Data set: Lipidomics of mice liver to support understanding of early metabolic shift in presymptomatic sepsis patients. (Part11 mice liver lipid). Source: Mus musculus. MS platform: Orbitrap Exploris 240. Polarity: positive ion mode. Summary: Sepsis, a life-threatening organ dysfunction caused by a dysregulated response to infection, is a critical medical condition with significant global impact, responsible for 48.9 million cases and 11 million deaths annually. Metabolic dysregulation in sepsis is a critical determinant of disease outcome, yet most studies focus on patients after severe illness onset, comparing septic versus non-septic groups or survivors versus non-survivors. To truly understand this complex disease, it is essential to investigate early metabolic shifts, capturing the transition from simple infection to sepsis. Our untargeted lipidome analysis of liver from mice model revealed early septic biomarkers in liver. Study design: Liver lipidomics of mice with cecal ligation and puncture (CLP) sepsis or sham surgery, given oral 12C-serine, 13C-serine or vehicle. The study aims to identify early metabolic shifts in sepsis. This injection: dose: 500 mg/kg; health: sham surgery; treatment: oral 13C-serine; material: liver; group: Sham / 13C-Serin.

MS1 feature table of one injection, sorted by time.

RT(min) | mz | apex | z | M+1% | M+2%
9.42 | 810.551 | 2.2e5 | - | - | -
9.42 | 331.247 | 1.9e5 | - | - | -
9.43 | 772.075 | 1.4e6 | - | - | -
9.43 | 916.548 | 1.1e6 | - | - | -
9.43 | 710.573 | 8.0e5 | 1 | 57 | -
9.43 | 1162.354 | 3.9e5 | 2 | 109 | -
9.43 | 464.748 | 3.8e5 | - | - | -
9.43 | 1194.843 | 3.4e5 | - | - | -
9.43 | 743.544 | 3.1e5 | - | - | -
9.43 | 781.561 | 2.6e5 | - | - | -
9.43 | 791.058 | 2.1e5 | - | - | -
9.43 | 614.484 | 2.1e5 | - | - | -
9.44 | 813.551 | 7.3e5 | 2 | 101 | -
9.44 | 881.538 | 3.8e5 | - | - | -
9.44 | 1151.365 | 3.6e5 | 2 | 175 | -
9.44 | 724.587 | 2.9e5 | - | - | -
9.44 | 742.540 | 2.5e5 | - | - | -
9.45 | 703.469 | 1.4e6 | - | - | -
9.45 | 944.540 | 9.1e5 | 1 | 56 | -
9.45 | 840.526 | 8.0e5 | - | - | -
9.45 | 867.541 | 7.5e5 | - | - | -
9.45 | 1185.351 | 6.7e5 | 2 | 164 | -
9.45 | 400.272 | 6.3e5 | - | - | -
9.45 | 818.639 | 5.5e5 | - | - | -
9.45 | 1447.073 | 3.2e5 | 1 | 104 | -
9.45 | 1105.168 | 3.1e5 | - | - | -
9.45 | 876.556 | 2.8e5 | - | - | -
9.45 | 227.448 | 2.2e5 | - | - | -
9.45 | 570.457 | 2.1e5 | - | - | -
9.45 | 225.131 | 2.0e5 | - | - | -
9.46 | 730.539 | 1.2e6 | 1 | 53 | 29
9.46 | 798.599 | 1.2e6 | 1 | 47 | 20
9.46 | 203.086 | 1.0e6 | - | - | -
9.46 | 773.079 | 4.5e5 | - | - | -
9.46 | 684.546 | 3.7e5 | - | - | -
9.46 | 866.526 | 3.7e5 | - | - | -
9.46 | 808.535 | 2.9e5 | - | - | -
9.46 | 757.621 | 2.6e5 | - | - | -
9.46 | 806.067 | 2.4e5 | - | - | -
9.46 | 804.487 | 2.3e5 | - | - | -
9.46 | 960.517 | 2.2e5 | - | - | -
9.47 | 980.514 | 4.8e5 | - | - | -
9.47 | 815.561 | 4.3e5 | 2 | 80 | -
9.47 | 974.498 | 3.5e5 | - | - | -
9.47 | 861.521 | 2.3e5 | - | - | -
9.47 | 843.529 | 2.3e5 | - | - | -
9.47 | 558.423 | 2.0e5 | - | - | -
9.48 | 771.576 | 1.2e6 | 1 | 58 | -
9.48 | 845.540 | 1.1e6 | 1 | 36 | 42
9.48 | 917.551 | 6.2e5 | 1 | 84 | 65
9.48 | 203.081 | 5.4e5 | - | - | -
9.48 | 833.674 | 4.7e5 | 1 | 73 | -
9.48 | 1193.844 | 4.6e5 | 2 | 84 | -
9.48 | 752.560 | 4.2e5 | - | - | -
9.48 | 1159.348 | 3.7e5 | 2 | 144 | -
9.48 | 932.519 | 3.0e5 | - | - | -
9.48 | 845.037 | 2.8e5 | - | - | -
9.48 | 228.105 | 2.3e5 | - | - | -
9.48 | 514.395 | 1.6e5 | - | - | -
9.49 | 399.770 | 7.0e5 | - | - | -
9.49 | 994.526 | 4.4e5 | - | - | -
9.49 | 841.528 | 4.1e5 | - | - | -
9.49 | 896.498 | 3.3e5 | - | - | -
9.49 | 1153.362 | 2.6e5 | - | - | -
9.49 | 882.542 | 2.5e5 | - | - | -
9.49 | 227.452 | 2.5e5 | - | - | -
9.49 | 528.411 | 2.5e5 | - | - | -
9.49 | 388.254 | 2.2e5 | - | - | -
9.49 | 874.344 | 2.1e5 | - | - | -
9.49 | 704.516 | 1.4e5 | - | - | -
9.50 | 928.251 | 5.2e5 | 1 | 68 | -
9.50 | 828.553 | 4.0e5 | - | - | -
9.50 | 834.511 | 3.6e5 | - | - | -
9.50 | 958.594 | 2.2e5 | - | - | -
9.50 | 891.210 | 2.1e5 | - | - | -
9.50 | 484.385 | 1.8e5 | - | - | -
9.51 | 846.310 | 7.7e5 | 1 | 83 | -
9.51 | 820.586 | 5.6e5 | - | - | -
9.51 | 898.180 | 3.6e5 | 1 | 53 | -
9.51 | 396.332 | 1.4e5 | - | - | -
9.53 | 690.501 | 2.3e5 | - | - | -
9.53 | 470.368 | 1.7e5 | - | - | -
9.54 | 926.253 | 6.8e5 | 1 | 75 | -
9.54 | 984.308 | 2.3e5 | - | - | -
9.55 | 848.311 | 5.5e5 | 1 | 46 | -
9.55 | 922.216 | 3.1e5 | - | - | -
9.55 | 983.313 | 2.1e5 | - | - | -
9.55 | 602.446 | 1.7e5 | - | - | -
9.55 | 354.285 | 1.4e5 | - | - | -
9.56 | 690.263 | 3.2e5 | - | - | -
9.56 | 923.219 | 3.0e5 | 1 | 74 | 62
9.56 | 954.281 | 2.8e5 | - | - | -
9.56 | 956.280 | 2.4e5 | - | - | -
9.56 | 982.310 | 2.0e5 | - | - | -
9.56 | 614.179 | 1.8e5 | - | - | -
9.56 | 932.621 | 1.5e5 | - | - | -
9.56 | 859.304 | 1.5e5 | - | - | -
9.57 | 616.464 | 1.7e5 | - | - | -
9.57 | 426.342 | 1.5e5 | - | - | -
9.59 | 596.574 | 3.4e5 | - | - | -
9.59 | 350.892 | 2.4e5 | - | - | -
9.60 | 611.608 | 1.2e6 | 1 | 51 | -
9.60 | 245.100 | 1.5e5 | - | - | -
9.61 | 597.594 | 3.3e5 | - | - | -
9.61 | 350.254 | 2.0e5 | - | - | -
9.62 | 1098.012 | 5.8e5 | 1 | 61 | -
9.62 | 968.563 | 3.0e5 | - | - | -
9.62 | 757.553 | 2.1e5 | - | - | -
9.62 | 424.363 | 1.5e5 | - | - | -
9.65 | 895.558 | 8.7e5 | - | - | -
9.65 | 807.573 | 6.4e5 | 2 | 51 | -
9.66 | 869.653 | 3.5e5 | - | - | -
9.67 | 768.554 | 9.7e5 | 1 | 51 | -
9.67 | 918.559 | 5.5e5 | - | - | -
9.67 | 898.490 | 5.0e5 | - | - | -
9.68 | 821.050 | 1.2e6 | - | - | -
9.68 | 1370.094 | 1.0e6 | 1 | 102 | 47
9.68 | 1227.388 | 9.8e5 | - | - | -
9.68 | 810.757 | 8.9e5 | - | - | -
9.68 | 864.071 | 6.9e5 | - | - | -
9.68 | 962.538 | 6.5e5 | - | - | -
9.69 | 1261.379 | 1.2e6 | - | - | -
9.69 | 806.570 | 7.3e5 | - | - | -
9.69 | 1261.876 | 6.7e5 | - | - | -
9.69 | 1236.844 | 6.4e5 | - | - | -
9.69 | 831.507 | 6.2e5 | - | - | -
9.69 | 1228.855 | 5.9e5 | - | - | -
9.69 | 227.451 | 5.3e5 | - | - | -
9.69 | 854.636 | 5.2e5 | - | - | -
9.69 | 868.651 | 3.8e5 | - | - | -
9.70 | 202.653 | 1.2e6 | - | - | -
9.70 | 424.778 | 1.1e6 | 2 | 41 | -
9.70 | 890.539 | 8.0e5 | - | - | -
9.70 | 202.904 | 7.0e5 | - | - | -
9.70 | 1237.881 | 4.5e5 | - | - | -
9.71 | 1226.880 | 1.2e6 | - | - | -
9.71 | 865.641 | 9.4e5 | 1 | 72 | -
9.71 | 1234.871 | 9.1e5 | - | - | -
9.71 | 790.612 | 8.9e5 | - | - | -
9.71 | 794.597 | 6.1e5 | - | - | -
9.71 | 202.647 | 6.0e5 | - | - | -
9.71 | 1260.368 | 5.2e5 | - | - | -
9.71 | 876.503 | 5.1e5 | - | - | -
9.71 | 522.515 | 4.0e5 | - | - | -
9.72 | 900.571 | 1.3e6 | - | - | -
9.72 | 1226.355 | 6.5e5 | - | - | -
9.72 | 1228.359 | 5.0e5 | - | - | -
9.73 | 816.541 | 9.2e5 | - | - | -
9.73 | 883.687 | 9.0e5 | 1 | 67 | -
9.73 | 1217.335 | 5.7e5 | - | - | -
9.74 | 820.551 | 1.1e6 | 1 | 53 | -
9.74 | 815.615 | 1.0e6 | - | - | -
9.74 | 836.514 | 8.3e5 | - | - | -
9.74 | 1225.343 | 7.5e5 | 2 | 112 | -
9.74 | 930.551 | 4.0e5 | - | - | -
9.75 | 830.578 | 9.2e5 | 2 | 72 | -
9.75 | 901.575 | 8.9e5 | 1 | 35 | -
9.75 | 1260.879 | 7.7e5 | - | - | -
9.75 | 227.448 | 4.3e5 | - | - | -
9.77 | 830.502 | 1.3e6 | 1 | 49 | -
9.77 | 863.567 | 5.2e5 | - | - | -
9.77 | 969.563 | 3.7e5 | - | - | -
9.78 | 824.555 | 9.5e5 | 1 | 42 | -
9.78 | 1228.857 | 6.2e5 | - | - | -
9.79 | 224.128 | 1.0e6 | - | - | -
9.79 | 994.558 | 6.0e5 | - | - | -
9.79 | 785.587 | 5.1e5 | - | - | -
9.79 | 925.273 | 3.8e5 | 1 | 76 | -
9.79 | 860.522 | 2.5e5 | - | - | -
9.81 | 966.561 | 9.6e5 | 1 | 66 | -
9.81 | 917.557 | 8.0e5 | 1 | 65 | -
9.81 | 899.493 | 2.3e5 | - | - | -
9.82 | 858.599 | 1.2e6 | 1 | 69 | 27
9.82 | 838.218 | 3.4e5 | - | - | -
9.82 | 917.116 | 2.6e5 | - | - | -
9.82 | 916.549 | 2.6e5 | - | - | -
9.82 | 915.117 | 2.6e5 | - | - | -
9.82 | 878.579 | 2.3e5 | - | - | -
9.83 | 371.241 | 6.5e5 | 1 | 17 | -
9.83 | 936.232 | 5.2e5 | 1 | 72 | 75
9.83 | 610.185 | 2.3e5 | - | - | -
9.83 | 304.300 | 2.1e5 | - | - | -
9.83 | 540.447 | 1.5e5 | - | - | -
9.84 | 950.248 | 4.6e5 | 1 | 90 | 91
9.84 | 891.285 | 1.9e5 | - | - | -
9.85 | 587.464 | 1.9e5 | - | - | -
9.87 | 920.565 | 1.5e5 | - | - | -
9.88 | 603.440 | 1.5e5 | - | - | -
9.89 | 1044.203 | 2.3e5 | 1 | 96 | 97
9.91 | 350.892 | 2.3e5 | - | - | -
9.92 | 815.214 | 1.3e5 | 1 | 76 | -
9.94 | 282.905 | 3.1e5 | - | - | -
9.94 | 288.922 | 3.0e5 | - | - | -
9.97 | 220.935 | 1.3e5 | - | - | -
9.99 | 258.098 | 1.8e5 | - | - | -
10.02 | 484.384 | 1.6e5 | - | - | -
10.03 | 849.620 | 3.8e5 | 1 | 28 | -
10.03 | 214.918 | 2.8e5 | - | - | -
10.03 | 862.633 | 2.1e5 | - | - | -
10.03 | 750.547 | 1.7e5 | - | - | -
10.03 | 388.254 | 1.5e5 | - | - | -
10.03 | 762.235 | 1.4e5 | - | - | -
10.03 | 361.366 | 1.3e5 | - | - | -
10.04 | 587.366 | 1.5e5 | - | - | -
10.05 | 726.540 | 1.4e5 | - | - | -
10.07 | 848.616 | 5.9e5 | - | - | -
10.07 | 848.560 | 3.7e5 | - | - | -
10.07 | 856.582 | 2.9e5 | - | - | -
10.07 | 929.524 | 2.5e5 | - | - | -
10.07 | 478.258 | 2.5e5 | - | - | -
10.07 | 227.448 | 2.0e5 | - | - | -
10.08 | 877.575 | 1.2e6 | - | - | -
10.08 | 944.564 | 4.7e5 | 1 | 80 | -
10.08 | 892.544 | 4.7e5 | - | - | -
10.08 | 869.549 | 3.5e5 | - | - | -
10.08 | 710.516 | 3.4e5 | - | - | -
10.08 | 835.057 | 3.1e5 | - | - | -
10.08 | 808.087 | 2.9e5 | - | - | -
10.08 | 790.537 | 2.7e5 | - | - | -
10.08 | 685.434 | 2.5e5 | - | - | -
10.08 | 586.523 | 2.4e5 | - | - | -
10.08 | 760.235 | 2.0e5 | - | - | -
10.09 | 942.561 | 1.2e6 | - | - | -
10.09 | 1201.881 | 6.0e5 | 1 | 71 | -
10.09 | 794.606 | 4.9e5 | 1 | 67 | -
10.09 | 860.523 | 3.7e5 | - | - | -
10.09 | 841.072 | 2.6e5 | 2 | 156 | -
10.10 | 819.608 | 1.1e6 | 1 | 32 | -
10.10 | 748.586 | 4.6e5 | - | - | -
10.10 | 894.563 | 4.1e5 | - | - | -
10.10 | 1000.513 | 4.0e5 | - | - | -
10.10 | 1233.365 | 3.8e5 | - | - | -
10.10 | 1020.539 | 3.6e5 | - | - | -
10.10 | 854.576 | 3.4e5 | - | - | -
10.10 | 958.533 | 3.4e5 | - | - | -
10.10 | 564.532 | 1.6e5 | - | - | -
10.12 | 1190.387 | 5.1e5 | - | - | -
10.12 | 477.756 | 4.3e5 | - | - | -
10.12 | 855.575 | 4.2e5 | - | - | -
10.12 | 1239.872 | 3.5e5 | 2 | 139 | -
10.12 | 835.555 | 3.2e5 | - | - | -
10.12 | 842.583 | 3.0e5 | - | - | -
10.12 | 816.569 | 2.8e5 | - | - | -
10.13 | 412.777 | 1.3e6 | 2 | 57 | -
10.13 | 984.234 | 1.2e6 | - | - | -
10.13 | 203.086 | 1.0e6 | - | - | -
10.13 | 866.543 | 8.0e5 | 1 | 50 | 74
10.13 | 874.572 | 7.1e5 | - | - | -
10.13 | 1202.382 | 6.1e5 | 1 | 45 | -
10.13 | 1006.528 | 4.3e5 | - | - | -
10.13 | 878.578 | 3.8e5 | - | - | -
10.13 | 817.575 | 3.3e5 | - | - | -
10.13 | 227.452 | 3.1e5 | - | - | -
10.13 | 784.584 | 2.6e5 | - | - | -
10.14 | 985.235 | 1.3e6 | - | - | -
10.14 | 1224.377 | 9.0e5 | 2 | 146 | -
10.14 | 791.617 | 7.4e5 | - | - | -
10.14 | 873.562 | 7.2e5 | - | - | -
10.14 | 799.093 | 4.5e5 | - | - | -
10.14 | 928.530 | 4.3e5 | - | - | -
10.14 | 1248.369 | 3.7e5 | 2 | 80 | -
10.14 | 887.541 | 3.4e5 | - | - | -
10.15 | 986.235 | 1.4e6 | 1 | 60 | 39
10.15 | 1190.889 | 9.9e5 | 2 | 92 | -
10.15 | 938.539 | 8.7e5 | 1 | 58 | -
10.15 | 787.480 | 7.3e5 | - | - | -
10.15 | 906.548 | 6.1e5 | 1 | 91 | 35
10.15 | 827.563 | 5.3e5 | - | - | -
10.15 | 1232.364 | 5.3e5 | 2 | 99 | -
10.15 | 859.692 | 5.1e5 | 1 | 62 | -
10.15 | 1198.373 | 5.0e5 | 2 | 190 | -
10.15 | 844.653 | 4.8e5 | - | - | -
10.15 | 845.654 | 4.3e5 | - | - | -
10.15 | 1201.380 | 4.2e5 | - | - | -
10.15 | 720.546 | 4.1e5 | - | - | -
10.15 | 848.517 | 3.4e5 | - | - | -
10.15 | 874.066 | 3.4e5 | - | - | -
10.15 | 910.531 | 2.7e5 | - | - | -
10.16 | 893.560 | 7.3e5 | - | - | -
10.16 | 839.569 | 6.9e5 | 2 | 114 | -
10.16 | 842.082 | 4.0e5 | 1 | 69 | -
10.16 | 734.571 | 3.5e5 | - | - | -
10.16 | 922.515 | 2.9e5 | - | - | -
10.16 | 1199.876 | 2.8e5 | - | - | -
10.16 | 902.566 | 2.2e5 | - | - | -
10.16 | 862.524 | 2.2e5 | - | - | -
10.17 | 970.557 | 8.8e5 | 1 | 65 | -
10.17 | 570.457 | 2.5e5 | - | - | -
10.17 | 610.185 | 1.9e5 | - | - | -
10.18 | 943.564 | 8.2e5 | - | - | -
10.18 | 1012.267 | 4.7e5 | 1 | 94 | 101
10.18 | 740.519 | 2.6e5 | - | - | -
10.18 | 304.300 | 2.1e5 | - | - | -
10.21 | 659.545 | 6.2e5 | - | - | -
10.21 | 616.464 | 1.9e5 | - | - | -
10.21 | 861.525 | 1.7e5 | - | - | -
10.21 | 996.504 | 1.5e5 | - | - | -
10.22 | 701.524 | 1.4e5 | - | - | -
10.22 | 394.353 | 1.3e5 | - | - | -
10.24 | 679.471 | 1.1e6 | - | - | -
10.24 | 686.572 | 5.9e5 | 1 | 36 | -
10.24 | 232.928 | 1.5e5 | - | - | -
10.24 | 701.590 | 1.4e5 | - | - | -
10.25 | 658.540 | 1.2e6 | - | - | -
10.25 | 663.496 | 1.2e6 | 1 | 46 | 17
10.25 | 1073.234 | 1.7e5 | 1 | 101 | -
10.25 | 523.451 | 1.5e5 | - | - | -
10.25 | 753.060 | 1.4e5 | - | - | -
10.25 | 1068.501 | 1.3e5 | - | - | -
10.26 | 1044.203 | 1.1e6 | 1 | 99 | 91
10.26 | 1100.267 | 2.7e5 | 1 | 102 | -
10.27 | 700.587 | 2.2e5 | - | - | -
10.29 | 1102.264 | 2.3e5 | 1 | 75 | -
10.29 | 1072.232 | 1.5e5 | - | - | -
10.30 | 288.922 | 2.8e5 | - | - | -
10.30 | 350.893 | 2.4e5 | - | - | -
10.33 | 802.284 | 2.1e5 | - | - | -
10.36 | 214.918 | 2.3e5 | - | - | -
10.36 | 245.100 | 1.5e5 | - | - | -
10.38 | 371.240 | 7.6e5 | - | - | -
10.38 | 857.147 | 2.1e5 | - | - | -
10.38 | 225.132 | 1.8e5 | - | - | -
10.39 | 825.558 | 3.9e5 | - | - | -
10.39 | 856.148 | 2.4e5 | - | - | -
10.39 | 904.470 | 2.2e5 | - | - | -
10.39 | 864.460 | 1.8e5 | - | - | -
10.39 | 584.473 | 1.5e5 | - | - | -
10.39 | 521.327 | 1.4e5 | - | - | -
10.40 | 274.274 | 3.0e5 | - | - | -
10.40 | 689.513 | 2.7e5 | - | - | -
10.40 | 705.486 | 2.2e5 | - | - | -
10.40 | 803.286 | 2.0e5 | - | - | -
10.40 | 906.506 | 1.7e5 | - | - | -
10.41 | 890.281 | 3.6e5 | 1 | 72 | -
10.41 | 867.471 | 3.1e5 | - | - | -
10.41 | 484.384 | 1.9e5 | - | - | -
10.41 | 508.582 | 1.8e5 | - | - | -
10.41 | 445.730 | 1.8e5 | - | - | -
10.42 | 813.521 | 8.4e5 | - | - | -
10.42 | 782.567 | 8.2e5 | - | - | -
10.42 | 1182.292 | 5.7e5 | - | - | -
10.42 | 876.268 | 5.6e5 | 1 | 85 | 83
10.42 | 832.580 | 4.9e5 | 1 | 63 | -
10.42 | 496.421 | 2.4e5 | - | - | -
10.42 | 1105.171 | 1.8e5 | - | - | -
10.43 | 817.191 | 1.3e6 | 1 | 73 | 59
10.43 | 793.549 | 5.6e5 | - | - | -
10.43 | 629.456 | 4.9e5 | - | - | -
10.43 | 719.578 | 4.6e5 | - | - | -
10.43 | 870.599 | 4.3e5 | - | - | -
10.43 | 836.530 | 3.8e5 | - | - | -
10.43 | 779.252 | 3.6e5 | - | - | -
10.43 | 371.101 | 3.4e5 | - | - | -
10.43 | 283.175 | 2.2e5 | - | - | -
10.43 | 361.366 | 1.7e5 | - | - | -
10.44 | 787.529 | 1.3e6 | - | - | -
10.44 | 1183.799 | 6.0e5 | - | - | -
10.44 | 936.460 | 4.1e5 | - | - | -
10.44 | 613.481 | 3.5e5 | - | - | -
10.44 | 403.754 | 2.7e5 | - | - | -
10.44 | 824.613 | 2.3e5 | - | - | -
10.44 | 856.530 | 2.2e5 | - | - | -
10.45 | 812.518 | 1.4e6 | - | - | -
10.45 | 820.192 | 4.1e5 | - | - | -
10.45 | 842.476 | 3.6e5 | - | - | -
10.45 | 685.559 | 3.6e5 | - | - | -
10.45 | 861.237 | 2.9e5 | - | - | -
10.45 | 828.492 | 2.8e5 | - | - | -
10.46 | 608.525 | 6.8e5 | 1 | 45 | -
10.46 | 1025.299 | 3.1e5 | - | - | -
10.46 | 540.448 | 2.3e5 | - | - | -
10.46 | 258.097 | 2.2e5 | - | - | -
10.46 | 528.411 | 2.2e5 | - | - | -
10.48 | 718.575 | 1.1e6 | - | - | -
10.48 | 1171.300 | 8.3e5 | 2 | 140 | -
10.48 | 788.534 | 6.9e5 | 2 | 65 | -
10.48 | 745.622 | 6.9e5 | 1 | 55 | -
10.48 | 1431.001 | 6.3e5 | - | - | -
10.48 | 998.423 | 5.9e5 | - | - | -
10.48 | 783.571 | 5.3e5 | 1 | 62 | -
10.48 | 628.537 | 4.8e5 | - | - | -
10.48 | 684.556 | 4.7e5 | - | - | -
10.48 | 299.062 | 4.5e5 | - | - | -
10.48 | 468.389 | 2.8e5 | - | - | -
10.48 | 512.416 | 2.5e5 | - | - | -
10.48 | 227.447 | 2.3e5 | - | - | -
10.49 | 758.571 | 9.2e5 | - | - | -
10.49 | 1182.792 | 7.9e5 | 2 | 101 | -
10.49 | 1000.424 | 5.2e5 | - | - | -
10.49 | 773.569 | 5.0e5 | - | - | -
10.49 | 837.618 | 4.4e5 | - | - | -
10.49 | 1193.283 | 3.7e5 | 2 | 158 | -
10.49 | 227.451 | 3.5e5 | - | - | -
10.49 | 854.514 | 3.2e5 | - | - | -
10.49 | 766.539 | 3.1e5 | - | - | -
10.49 | 807.566 | 2.8e5 | - | - | -
10.49 | 1044.324 | 2.6e5 | - | - | -
10.49 | 249.576 | 2.0e5 | - | - | -
10.50 | 1041.333 | 1.4e6 | 1 | 102 | 55
10.50 | 203.086 | 1.4e6 | - | - | -
